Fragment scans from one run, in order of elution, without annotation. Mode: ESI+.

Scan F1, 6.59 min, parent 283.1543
m/z	Height
95.086	39
107.086	52
119.086	46
123.081	46
125.096	100
135.081	41
149.097	38
159.117	49
163.076	47
163.111	45
173.096	41
177.091	50
181.087	40
187.112	39
191.107	40
205.086	46
205.122	64
219.138	41
223.132	55
233.116	39
251.127	46
265.143	62

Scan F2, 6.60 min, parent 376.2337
m/z	Height
89.060	53
90.055	4
91.054	6
93.070	17
121.065	100
133.086	34
147.081	8
156.147	6
157.050	5
165.091	52
177.113	8
181.151	5
182.154	7
185.081	5
200.164	5
209.117	16
218.175	4
231.188	5
290.257	6
309.133	5
327.143	4
359.208	29

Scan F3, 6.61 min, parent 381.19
m/z	Height
95.086	19
157.101	20
173.096	20
201.092	21
215.107	25
225.127	22
229.122	21
243.139	21
257.154	24
271.133	23
285.112	22
285.149	30
289.144	22
299.165	20
303.123	22
303.159	20
317.138	22
317.173	26
345.170	27
349.130	55
363.181	32
381.190	100

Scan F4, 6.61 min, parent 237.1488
m/z	Height
93.070	3
99.044	3
107.086	3
109.065	4
119.086	3
121.065	5
121.101	2
123.081	6
131.086	4
133.101	3
135.080	4
137.060	5
139.075	3
159.117	22
161.096	3
163.076	8
173.133	2
177.091	3
177.127	7
181.086	12
219.138	9
237.149	100

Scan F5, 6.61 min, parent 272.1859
m/z	Height
81.070	10
83.049	6
93.070	4
95.086	6
97.065	3
107.086	7
111.044	31
123.117	7
125.060	4
135.117	5
145.101	8
149.133	12
159.117	11
167.143	48
169.101	3
177.128	14
187.112	7
195.138	28
205.123	20
223.133	38
240.160	58
241.144	100

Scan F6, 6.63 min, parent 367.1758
m/z	Height
95.049	43
95.086	70
133.101	46
135.081	43
157.102	45
158.118	59
159.117	52
173.096	42
187.112	43
215.108	52
229.122	69
243.139	68
261.148	48
271.133	57
289.144	83
303.160	68
317.139	44
321.170	43
331.154	49
335.149	54
349.165	81
367.176	100

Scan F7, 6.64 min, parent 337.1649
m/z	Height
107.086	30
109.065	27
119.086	31
145.101	26
157.102	35
159.117	26
171.117	32
173.097	26
199.112	32
203.106	28
227.143	27
231.101	26
231.138	38
245.153	29
259.133	51
273.150	51
277.146	28
291.160	36
301.145	41
319.155	60
319.191	30
337.165	100

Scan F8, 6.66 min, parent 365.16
m/z	Height
157.102	32
159.117	25
171.117	28
199.112	27
213.129	26
227.108	31
241.123	28
245.117	30
255.138	28
259.133	29
269.117	31
273.149	30
287.128	38
301.144	35
301.180	31
305.139	30
319.154	32
329.175	45
333.135	26
347.147	40
347.186	35
365.159	100

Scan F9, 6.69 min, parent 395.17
m/z	Height
95.049	22
107.086	23
119.086	25
135.081	25
157.102	32
159.117	23
173.097	22
215.108	30
229.123	33
243.137	26
257.116	26
285.148	25
289.143	27
299.128	29
299.164	24
317.139	33
331.155	28
359.147	26
359.187	24
363.144	27
377.155	49
395.167	100

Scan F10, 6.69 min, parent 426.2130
m/z	Height
229.122	5
271.134	5
285.149	8
299.128	7
299.165	6
303.159	6
313.143	10
317.139	6
317.175	6
327.160	5
331.155	8
341.136	5
345.170	11
359.149	9
363.143	5
363.182	7
373.163	12
377.160	12
391.136	6
391.177	21
408.231	100
409.190	13

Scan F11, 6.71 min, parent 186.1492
m/z	Height
79.054	5
81.070	100
83.049	1
83.086	5
85.065	31
91.054	13
93.070	3
95.085	4
97.101	3
105.070	4
107.085	7
109.065	1
109.101	14
121.101	2
123.117	36
127.075	1
133.101	34
139.112	1
151.112	22
168.138	1
169.122	16
186.149	6

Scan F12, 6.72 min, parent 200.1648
m/z	Height
79.054	6
81.070	33
83.086	4
84.081	3
85.065	4
91.054	29
93.070	10
95.086	4
97.065	3
100.076	4
105.070	17
107.086	19
109.065	4
109.101	31
123.117	19
133.101	54
148.112	9
150.128	9
151.112	33
168.138	26
183.138	5
200.165	100

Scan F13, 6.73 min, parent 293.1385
m/z	Height
119.086	11
133.101	7
143.086	7
145.101	10
149.024	100
159.081	8
159.117	11
173.096	12
187.112	11
191.108	8
201.091	9
205.123	8
207.066	62
215.107	14
219.102	9
229.122	8
233.117	15
247.133	13
261.111	9
275.129	14
275.161	11
293.139	52

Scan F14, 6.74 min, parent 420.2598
m/z	Height
87.044	6
89.060	62
91.054	6
93.070	19
95.049	2
103.054	2
119.049	2
119.086	4
121.065	100
133.086	46
135.081	3
139.076	2
147.081	9
149.097	4
165.091	47
167.107	2
177.113	13
191.107	2
209.118	21
385.164	4
403.177	4
403.233	19

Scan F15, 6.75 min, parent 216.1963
m/z	Height
79.054	5
81.070	30
83.086	47
85.065	6
93.070	14
95.086	21
97.065	17
97.101	38
100.076	7
107.086	31
109.101	10
111.081	17
114.092	7
121.101	26
123.117	9
125.096	16
135.117	9
139.112	7
163.148	100
181.159	52
198.185	23
216.196	11

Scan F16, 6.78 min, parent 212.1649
m/z	Height
79.055	23
81.070	84
83.049	7
83.086	18
85.065	6
91.054	14
93.070	69
95.086	24
97.065	16
99.081	6
107.086	36
111.081	14
117.070	14
121.101	26
131.086	14
133.101	23
135.117	31
149.133	100
159.117	50
177.128	28
195.138	38
212.165	18

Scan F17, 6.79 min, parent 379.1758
m/z	Height
109.065	21
121.101	20
123.081	21
159.118	21
171.117	27
173.096	22
187.112	24
213.128	21
241.122	26
255.138	30
269.154	24
273.150	23
283.135	30
287.130	22
301.145	36
315.160	31
319.156	30
333.170	30
343.156	23
347.149	21
361.166	45
379.176	100

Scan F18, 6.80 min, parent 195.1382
m/z	Height
79.055	6
81.070	10
83.086	6
85.065	9
93.070	21
95.086	7
107.086	24
109.101	11
111.081	12
119.086	19
121.101	75
125.036	20
135.081	13
135.117	27
137.036	6
137.096	100
139.052	19
149.133	25
153.067	7
159.117	11
177.128	34
195.138	35

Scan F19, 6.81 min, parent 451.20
m/z	Height
81.070	12
95.049	12
95.085	13
107.086	14
109.065	12
121.065	12
121.102	12
135.081	12
157.102	12
161.096	14
173.096	13
201.092	12
295.133	13
313.143	13
341.139	14
355.153	15
369.170	13
373.165	12
387.180	12
433.186	20
447.345	18
451.201	100

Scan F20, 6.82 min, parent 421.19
m/z	Height
81.070	11
95.086	14
99.044	19
107.086	12
109.065	15
119.086	12
133.102	10
135.081	12
157.102	13
171.118	11
223.113	10
227.108	12
255.138	11
283.134	10
297.150	17
325.145	16
357.171	16
375.182	11
389.162	16
403.172	20
403.216	13
421.190	100

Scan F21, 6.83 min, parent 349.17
m/z	Height
81.070	40
93.070	43
107.086	41
119.086	51
121.101	41
177.091	55
183.117	50
187.112	43
211.113	41
225.128	50
229.123	44
243.139	65
257.120	53
257.154	68
271.133	73
285.149	71
303.159	60
313.150	43
313.180	44
317.141	40
331.154	100
331.191	59

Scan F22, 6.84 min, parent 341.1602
m/z	Height
119.086	3
133.029	3
133.101	3
149.024	49
157.102	2
167.034	5
189.091	3
193.050	100
203.106	3
213.111	3
217.087	3
217.123	2
231.102	3
235.096	3
245.117	3
253.107	32
255.086	22
263.128	3
279.123	75
291.122	2
323.149	5
341.157	3

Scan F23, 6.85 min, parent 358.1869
m/z	Height
117.055	4
149.024	34
193.050	100
235.097	5
249.112	5
253.107	31
255.086	32
263.128	7
265.146	6
277.144	4
279.123	87
281.138	4
291.123	7
294.145	8
295.154	7
305.139	5
305.175	4
309.133	9
323.113	4
323.149	15
323.184	4
341.160	15

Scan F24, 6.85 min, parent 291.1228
m/z	Height
89.023	2
107.049	2
121.029	100
121.065	7
123.044	19
135.081	21
161.096	3
171.081	10
183.065	7
185.096	5
189.091	10
197.081	9
199.076	2
203.107	5
213.091	16
215.107	4
217.086	26
231.102	20
241.086	5
245.117	25
259.097	17
291.122	5

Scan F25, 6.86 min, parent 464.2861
m/z	Height
87.044	8
89.060	67
91.054	5
93.070	19
95.049	3
99.044	2
103.054	3
119.050	3
119.086	3
121.065	100
133.086	43
135.081	3
147.081	8
165.091	49
177.112	11
209.117	19
411.180	3
429.189	4
432.296	2
447.204	3
447.259	11
447.347	4

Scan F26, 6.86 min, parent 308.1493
m/z	Height
121.029	100
121.065	11
123.044	19
135.081	31
161.096	3
171.081	9
183.065	10
185.096	4
189.091	8
197.081	23
199.075	2
203.107	4
213.091	20
215.107	6
217.086	41
231.102	39
241.086	10
245.117	48
259.097	39
273.111	2
291.123	57
308.151	3

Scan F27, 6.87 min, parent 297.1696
m/z	Height
93.070	15
121.101	16
123.081	15
133.102	15
135.081	15
145.102	18
159.081	19
159.117	16
173.097	18
177.092	19
177.128	23
181.122	15
191.107	17
205.086	15
205.122	25
219.102	23
219.138	19
223.133	100
237.110	16
237.148	20
265.145	17
297.168	91

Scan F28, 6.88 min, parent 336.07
m/z	Height
100.103	3
107.026	2
109.029	2
111.090	7
112.093	3
113.074	3
114.077	2
115.086	2
126.109	100
127.112	25
129.101	12
130.104	8
155.108	74
156.115	3
173.118	42
174.126	78
191.129	14
272.032	2
301.030	14
301.142	2
319.041	10
319.153	2

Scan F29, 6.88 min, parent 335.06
m/z	Height
100.102	3
110.087	6
111.090	6
114.083	3
125.106	100
126.109	49
128.097	13
129.101	13
154.104	92
155.112	4
172.115	50
173.122	95
190.125	17
215.107	3
257.119	3
271.134	3
289.179	3
299.164	4
300.027	16
317.137	4
317.174	6
318.038	12

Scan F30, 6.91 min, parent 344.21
m/z	Height
141.093	8
142.096	16
143.099	10
153.093	7
154.096	33
155.099	47
156.103	24
184.098	7
185.119	13
186.122	70
187.126	100
188.129	54
189.132	8
201.105	13
202.108	14
214.117	15
215.121	56
216.124	61
217.127	27
283.184	24
312.182	21
315.211	8

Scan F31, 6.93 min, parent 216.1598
m/z	Height
86.060	2
86.097	74
128.107	66
156.139	1
163.148	1
170.118	100
174.149	11
184.133	3
216.160	4

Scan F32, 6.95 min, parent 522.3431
m/z	Height
81.070	6
83.049	6
89.060	13
93.070	5
99.044	5
109.065	7
109.102	5
110.097	54
111.081	5
119.086	5
121.065	6
135.081	5
147.081	5
153.055	5
153.092	5
203.106	5
416.316	5
434.328	13
447.349	5
487.196	6
504.334	15
522.346	100

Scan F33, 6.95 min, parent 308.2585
m/z	Height
84.045	3
84.081	5
86.060	6
87.044	14
98.060	15
102.055	9
104.071	61
116.071	40
134.097	1
135.080	1
152.107	5
156.102	2
166.159	5
170.118	42
171.126	1
172.133	40
184.134	21
238.181	34
240.196	84
291.123	1
291.159	1
308.259	100

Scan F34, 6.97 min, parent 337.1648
m/z	Height
107.086	19
109.101	19
127.112	19
133.101	20
157.102	19
171.117	18
199.112	18
213.128	29
217.123	18
231.103	19
231.138	31
241.123	20
245.117	22
245.154	19
259.133	100
273.150	31
291.160	23
301.144	34
302.147	31
319.156	59
320.158	30
337.164	76

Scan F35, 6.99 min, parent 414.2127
m/z	Height
203.107	30
241.122	34
259.134	44
273.149	41
283.134	38
287.129	45
287.164	30
291.159	34
301.144	75
305.139	35
315.159	51
319.154	74
329.139	47
333.133	29
333.170	59
337.165	34
347.150	70
351.182	42
361.165	58
365.160	71
379.176	100
397.187	37

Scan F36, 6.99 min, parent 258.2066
m/z	Height
81.070	40
83.086	12
93.070	15
95.086	51
97.065	16
105.070	12
107.086	19
109.101	15
111.081	13
119.086	11
121.101	32
131.086	14
135.117	21
145.101	20
147.117	67
165.128	13
177.164	15
187.148	55
205.159	19
223.170	100
241.180	18
258.205	19

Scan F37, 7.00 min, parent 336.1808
m/z	Height
109.029	23
126.109	13
133.050	6
155.108	12
162.092	9
173.118	8
174.125	11
199.112	12
213.128	13
239.144	7
241.123	26
255.139	45
259.134	15
273.150	12
283.132	14
301.144	100
301.180	12
304.120	8
304.156	11
318.176	12
319.154	94
336.183	25

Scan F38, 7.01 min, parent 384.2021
m/z	Height
133.101	13
135.117	15
229.123	22
243.138	22
257.154	13
261.148	16
271.133	19
275.128	14
289.143	27
303.159	28
307.153	100
317.138	29
321.170	27
331.154	27
331.191	23
335.149	36
349.129	16
349.165	48
349.202	25
352.177	67
367.176	51
384.201	25

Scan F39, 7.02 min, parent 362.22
m/z	Height
193.086	2
203.071	3
223.145	3
235.097	3
240.171	7
241.174	2
252.143	3
253.144	2
254.148	4
263.092	3
267.124	3
268.165	2
269.169	79
270.172	19
281.103	2
295.118	3
297.164	3
298.167	100
313.130	5
330.194	46
344.189	3
345.170	4

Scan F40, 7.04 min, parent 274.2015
m/z	Height
81.070	36
83.086	14
85.065	15
93.070	11
95.086	77
97.065	14
105.070	13
109.101	17
119.086	18
121.102	10
133.101	16
135.117	15
137.133	18
161.133	96
179.143	88
197.154	80
207.139	16
214.181	94
215.164	100
225.149	37
242.175	15
274.203	21

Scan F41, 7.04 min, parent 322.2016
m/z	Height
81.070	4
83.049	11
87.044	12
95.086	5
99.044	4
101.060	15
111.080	5
112.113	7
115.076	32
119.070	5
121.065	12
124.076	5
133.086	5
154.123	10
155.070	6
290.104	5
290.142	7
304.159	7
304.191	22
305.138	8
305.174	5
322.202	100

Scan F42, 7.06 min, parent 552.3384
m/z	Height
87.044	14
89.060	71
91.054	6
93.070	20
95.049	2
99.044	4
107.086	4
119.050	4
119.086	4
121.065	100
131.070	3
133.086	51
135.081	5
147.080	10
149.097	4
165.091	45
177.113	15
191.107	2
209.117	14
447.348	5
535.316	2
552.333	2

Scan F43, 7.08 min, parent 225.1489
m/z	Height
81.070	6
85.065	7
93.070	6
95.086	12
99.044	7
105.070	6
107.086	14
109.101	100
113.060	6
119.086	8
121.101	18
123.081	6
131.086	7
137.096	6
147.117	20
149.096	28
161.133	8
165.091	8
165.128	14
189.128	16
207.138	21
225.149	35

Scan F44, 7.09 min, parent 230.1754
m/z	Height
83.049	1
85.065	4
88.112	16
110.060	1
111.044	7
115.075	3
129.055	2
143.070	2
152.143	2
161.081	1
170.154	81
180.138	2
198.149	100
230.175	6

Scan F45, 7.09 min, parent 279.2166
m/z	Height
89.060	100
101.096	63
107.086	41
119.086	48
131.086	46
145.101	57
149.024	72
159.117	66
173.096	56
187.112	40
201.091	42
201.128	49
205.123	40
219.102	75
219.138	60
229.122	45
233.117	48
233.154	47
243.139	41
247.133	41
261.111	40
261.149	76

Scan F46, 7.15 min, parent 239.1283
m/z	Height
83.049	4
101.060	10
105.034	100
107.086	4
119.086	7
121.101	19
123.081	81
133.101	6
139.112	5
145.101	4
161.096	7
161.133	4
163.076	93
163.112	10
179.071	6
179.107	9
181.122	6
193.122	4
207.102	7
221.118	6
221.153	5
239.126	6

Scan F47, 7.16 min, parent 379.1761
m/z	Height
107.086	23
119.086	20
145.102	17
157.101	22
159.118	18
161.097	20
171.117	19
199.113	20
203.107	18
213.128	22
227.108	19
241.123	26
255.138	24
283.133	20
287.084	22
301.144	31
315.160	27
319.154	28
343.154	20
347.150	48
361.165	36
379.175	100

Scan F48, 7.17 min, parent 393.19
m/z	Height
107.086	21
109.065	18
119.086	21
133.102	24
135.081	25
143.086	18
145.102	18
157.102	20
187.112	20
227.107	18
255.139	18
269.118	19
269.154	19
283.133	19
297.148	24
301.143	19
315.159	22
329.176	35
357.170	22
361.166	27
375.180	40
393.190	100

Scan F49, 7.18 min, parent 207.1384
m/z	Height
93.070	18
105.070	17
107.086	30
109.065	18
109.101	57
119.086	29
121.101	18
123.081	24
123.117	16
133.102	16
147.081	16
147.117	58
149.096	27
151.076	68
157.132	13
161.096	12
161.133	26
165.128	55
171.117	14
179.143	22
189.127	55
207.138	100

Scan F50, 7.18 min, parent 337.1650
m/z	Height
119.086	24
123.080	24
151.076	35
159.117	24
161.096	26
171.117	40
173.133	25
175.112	27
213.128	29
217.122	30
231.102	27
231.139	38
235.133	56
245.154	32
259.134	35
273.149	38
277.144	26
291.159	34
301.144	28
319.154	42
319.191	31
337.164	100

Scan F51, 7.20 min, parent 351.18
m/z	Height
101.060	32
107.086	14
119.086	13
135.081	13
157.102	15
159.117	14
171.117	18
185.133	14
187.112	13
199.112	15
227.145	13
245.153	13
255.139	13
259.133	16
269.154	15
273.149	25
287.163	24
301.144	16
305.174	13
315.159	17
333.170	30
351.179	100

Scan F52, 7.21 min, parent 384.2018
m/z	Height
95.086	31
171.117	25
187.112	33
224.129	65
229.123	31
233.118	28
243.139	42
247.134	28
257.155	25
271.133	44
275.128	36
289.143	60
303.160	42
307.154	40
317.138	56
321.170	62
331.154	40
331.192	29
335.149	65
349.165	100
349.202	32
367.176	79

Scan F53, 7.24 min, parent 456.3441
m/z	Height
87.044	48
88.112	11
99.044	14
100.112	24
101.060	65
111.045	13
131.070	29
170.154	61
182.154	27
198.149	100
209.165	15
210.149	96
228.160	14
242.176	19
259.202	39
297.253	16
337.212	24
369.239	22
389.158	11
421.182	13
424.317	23
456.345	77

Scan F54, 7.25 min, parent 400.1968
m/z	Height
181.087	39
189.091	36
227.107	29
231.139	30
245.118	31
259.134	34
287.128	47
287.164	31
291.123	30
305.139	81
305.175	36
319.154	52
323.150	32
333.134	58
333.171	49
337.165	37
347.150	38
347.186	33
351.145	95
365.160	100
365.198	46
383.170	33

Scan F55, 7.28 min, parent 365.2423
m/z	Height
81.070	25
107.086	25
145.101	28
171.117	29
173.097	26
217.123	28
227.144	25
241.122	27
259.134	32
269.120	27
269.154	26
285.291	35
287.129	50
287.165	45
301.144	29
305.138	27
315.159	27
319.154	29
329.176	30
347.149	48
347.186	33
365.242	100

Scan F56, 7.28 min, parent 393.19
m/z	Height
81.070	26
95.086	24
107.086	26
109.065	29
121.101	26
157.101	32
159.118	24
171.118	24
183.117	24
213.128	25
255.139	27
269.154	33
283.133	27
297.149	34
315.159	39
329.135	30
343.155	31
357.169	32
361.128	24
361.166	38
375.182	44
393.191	100

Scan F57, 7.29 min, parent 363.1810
m/z	Height
93.070	18
107.086	20
157.102	21
159.118	19
171.118	21
197.133	23
211.112	22
215.107	22
225.127	23
239.143	20
243.139	22
257.153	26
271.134	19
271.170	20
285.149	36
299.164	25
303.160	28
313.143	19
317.176	28
327.159	24
345.170	55
363.181	100

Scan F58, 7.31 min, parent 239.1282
m/z	Height
91.054	1
105.034	100
109.101	9
113.060	3
147.117	2
163.076	91
179.107	1
179.143	2
221.154	4

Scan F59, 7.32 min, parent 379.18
m/z	Height
107.085	19
157.102	19
171.117	18
173.097	17
213.129	17
227.107	20
227.144	19
231.139	17
241.123	19
255.140	20
259.134	16
269.122	18
269.152	23
273.150	18
301.144	31
315.160	20
329.140	17
333.171	24
347.151	23
361.166	29
361.204	17
379.175	100

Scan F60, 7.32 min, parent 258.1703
m/z	Height
83.086	2
93.070	2
95.086	3
97.065	2
107.086	1
109.101	2
111.081	24
135.117	4
139.076	76
149.133	3
151.148	6
153.091	1
153.128	2
167.144	1
195.138	100
223.133	30
241.144	49

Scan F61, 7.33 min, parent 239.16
m/z	Height
91.054	1
95.049	1
105.034	100
109.101	9
113.060	3
119.086	2
133.101	1
147.117	2
161.096	2
163.076	88
179.107	3
179.143	1
207.102	2
221.154	5

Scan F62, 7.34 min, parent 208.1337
m/z	Height
79.055	3
81.070	4
84.960	100
93.070	4
95.086	3
96.081	3
102.970	15
107.086	4
110.097	3
120.981	3
121.102	3
124.112	4
125.986	22
135.044	11
138.128	2
143.997	32
162.008	2
167.013	3
167.107	2
173.133	2
180.175	9
208.133	22

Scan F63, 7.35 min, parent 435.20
m/z	Height
81.070	62
105.070	66
107.086	72
109.065	51
121.101	62
131.086	56
133.101	60
135.081	100
145.102	72
161.096	82
171.117	62
203.107	67
211.149	37
233.155	58
269.153	61
297.148	59
339.159	71
357.171	76
371.185	69
399.176	42
403.176	76
417.190	87

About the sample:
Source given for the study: environmental samples
Acquired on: Q Exactive
This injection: setting: coral reef, Moorea; material: reef seawater dissolved organic matter (PPL extract); extract: solid-phase extraction (PPL)
Data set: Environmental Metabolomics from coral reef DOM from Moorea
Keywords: DOM, Coral Reef, Moorea, Diossolved Organic Matter, Environmental Metabolomics
